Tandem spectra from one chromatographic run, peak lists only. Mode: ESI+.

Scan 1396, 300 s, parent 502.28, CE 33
191.13 [0.03]
213.24 [0.04]
227.28 [0.03]
229.34 [0.05]
269.32 [0.24]
287.22 [0.55]
305.27 [1.00]
431.44 [0.04]
449.21 [0.18]
467.42 [0.11]
483.19 [0.03]

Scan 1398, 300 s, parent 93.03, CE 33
60.98 [0.06]
63.71 [0.01]
73.69 [0.01]
92.88 [1.00]

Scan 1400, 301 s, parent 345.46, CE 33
163.14 [0.05]
219.02 [0.03]
245.27 [0.10]
256.04 [0.03]
261.22 [0.05]
273.28 [0.08]
277.36 [0.05]
289.32 [0.03]
291.25 [0.20]
292.17 [0.07]
297.94 [0.13]
298.82 [0.04]
299.46 [0.07]
301.17 [0.03]
302.34 [0.04]
309.24 [0.33]
310.32 [0.06]
312.23 [0.08]
313.09 [0.06]
314.42 [0.16]
317.21 [0.03]
326.53 [0.37]
327.30 [1.00]
328.17 [0.33]
330.77 [0.03]

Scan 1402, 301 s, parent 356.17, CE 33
161.18 [0.08]
195.13 [0.12]
197.08 [1.00]
217.15 [0.07]
218.93 [0.03]
221.07 [0.14]
259.25 [0.04]
267.27 [0.07]
285.04 [0.06]
289.04 [0.04]
302.76 [0.04]
303.42 [0.14]
311.23 [0.04]
312.41 [0.03]
313.34 [0.03]
319.42 [0.04]
320.36 [0.05]
321.30 [0.25]
323.28 [0.07]
324.32 [0.03]
325.39 [0.12]
337.42 [0.32]
338.20 [0.92]
339.31 [0.11]

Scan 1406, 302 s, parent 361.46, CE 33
219.20 [1.00]
220.20 [0.14]
289.32 [0.03]
303.18 [0.05]
325.27 [0.04]
342.58 [0.08]
343.37 [0.70]
344.34 [0.14]

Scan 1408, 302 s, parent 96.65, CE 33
95.83 [1.00]
96.87 [0.42]

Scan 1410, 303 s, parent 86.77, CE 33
68.98 [0.01]
86.94 [1.00]

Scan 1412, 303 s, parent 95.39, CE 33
93.94 [0.16]
95.02 [1.00]

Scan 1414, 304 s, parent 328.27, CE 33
257.38 [0.03]
275.27 [0.63]
293.20 [1.00]
310.13 [0.03]
311.11 [0.04]

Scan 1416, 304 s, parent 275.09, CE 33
104.89 [0.04]
119.04 [0.06]
121.03 [0.03]
133.08 [0.07]
134.99 [0.04]
136.98 [0.14]
145.06 [0.10]
146.98 [0.14]
157.13 [0.05]
159.13 [0.13]
161.23 [0.07]
162.97 [0.03]
171.06 [0.04]
173.21 [0.12]
175.12 [0.03]
183.05 [0.05]
187.24 [0.05]
191.28 [0.05]
197.32 [0.05]
199.21 [0.06]
201.14 [0.13]
213.16 [0.06]
215.16 [0.07]
217.08 [0.14]
219.12 [0.05]
229.17 [0.06]
239.27 [0.27]
257.12 [1.00]
258.42 [0.03]

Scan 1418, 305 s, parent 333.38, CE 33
195.00 [0.07]
263.25 [0.09]
277.17 [0.05]
287.11 [0.04]
297.29 [0.03]
315.23 [1.00]
316.34 [0.18]

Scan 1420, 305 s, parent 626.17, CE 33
239.09 [0.07]
253.29 [0.03]
340.91 [0.17]
428.35 [0.18]
429.07 [1.00]
464.21 [0.05]

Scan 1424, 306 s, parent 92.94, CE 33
60.91 [0.13]
75.02 [0.01]
93.10 [1.00]

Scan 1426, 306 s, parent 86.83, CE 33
68.95 [0.01]
86.90 [1.00]

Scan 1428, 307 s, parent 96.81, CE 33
95.91 [1.00]
96.85 [0.43]

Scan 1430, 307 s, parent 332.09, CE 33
148.91 [0.12]
314.92 [1.00]

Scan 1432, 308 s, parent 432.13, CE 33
415.12 [1.00]

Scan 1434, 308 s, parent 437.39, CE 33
209.16 [0.06]
243.10 [0.03]
303.29 [1.00]
304.39 [0.15]
377.23 [0.05]
407.46 [0.07]
408.44 [0.04]
418.59 [0.14]
419.21 [0.34]
420.05 [0.07]

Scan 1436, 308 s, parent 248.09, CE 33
231.06 [1.00]

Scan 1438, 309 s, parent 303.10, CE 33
121.04 [0.04]
147.00 [0.03]
161.17 [0.06]
163.07 [0.10]
175.04 [0.05]
177.13 [0.03]
178.95 [0.04]
181.07 [0.05]
187.15 [0.04]
201.30 [0.04]
203.20 [0.03]
205.16 [0.04]
225.28 [0.04]
227.16 [0.15]
229.23 [0.06]
241.24 [0.03]
243.28 [0.09]
245.16 [0.11]
247.14 [0.05]
257.23 [0.13]
261.28 [0.04]
267.29 [0.20]
285.19 [1.00]

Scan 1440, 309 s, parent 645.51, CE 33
483.48 [1.00]
484.45 [0.20]

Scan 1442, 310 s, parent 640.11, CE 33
239.11 [0.03]
253.09 [0.07]
341.09 [0.09]
354.88 [0.10]
442.39 [0.16]
443.05 [1.00]
478.19 [0.05]

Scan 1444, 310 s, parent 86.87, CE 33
85.96 [0.23]
86.95 [1.00]

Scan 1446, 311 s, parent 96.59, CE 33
95.92 [1.00]
96.93 [0.34]

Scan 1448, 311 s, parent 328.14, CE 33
109.03 [0.03]
145.14 [0.03]
155.03 [0.21]
158.96 [0.03]
171.01 [0.06]
173.10 [0.22]
199.13 [0.04]
235.30 [0.11]
239.22 [0.17]
257.21 [0.17]
275.31 [1.00]
292.69 [0.09]
293.32 [0.31]
310.22 [0.05]

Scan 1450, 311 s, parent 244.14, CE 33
151.21 [0.04]
153.11 [0.16]
191.02 [1.00]
207.81 [0.14]
209.12 [0.07]
225.32 [0.04]
225.99 [0.26]
227.14 [0.04]

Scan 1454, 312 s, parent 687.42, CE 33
381.30 [0.05]
395.27 [0.03]
483.39 [1.00]
484.37 [0.21]

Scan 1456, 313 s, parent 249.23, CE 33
92.94 [0.04]
94.88 [0.03]
106.92 [0.05]
120.96 [0.09]
133.08 [0.15]
135.16 [0.31]
136.86 [0.06]
144.97 [0.03]
147.13 [0.19]
149.02 [0.14]
152.91 [0.05]
167.14 [0.06]
171.16 [0.06]
173.06 [0.04]
175.15 [0.04]
179.13 [0.04]
184.89 [0.09]
187.20 [0.04]
189.16 [0.15]
193.18 [0.09]
203.14 [0.19]
207.12 [0.06]
213.12 [0.48]
214.11 [0.04]
215.89 [0.04]
231.00 [1.00]
232.04 [0.19]

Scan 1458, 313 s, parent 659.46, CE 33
395.25 [0.06]
497.39 [1.00]
498.37 [0.24]

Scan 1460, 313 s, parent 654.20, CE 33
253.06 [0.10]
354.84 [0.22]
456.31 [0.13]
457.04 [1.00]
492.00 [0.05]

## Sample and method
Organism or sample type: Nicotiana tabacum
Strain: White Burley
Material: leaf
Method: LC-MS positive ion mode, Thermo LTQ
Title: M-CMV infected Nicotiana tabacum
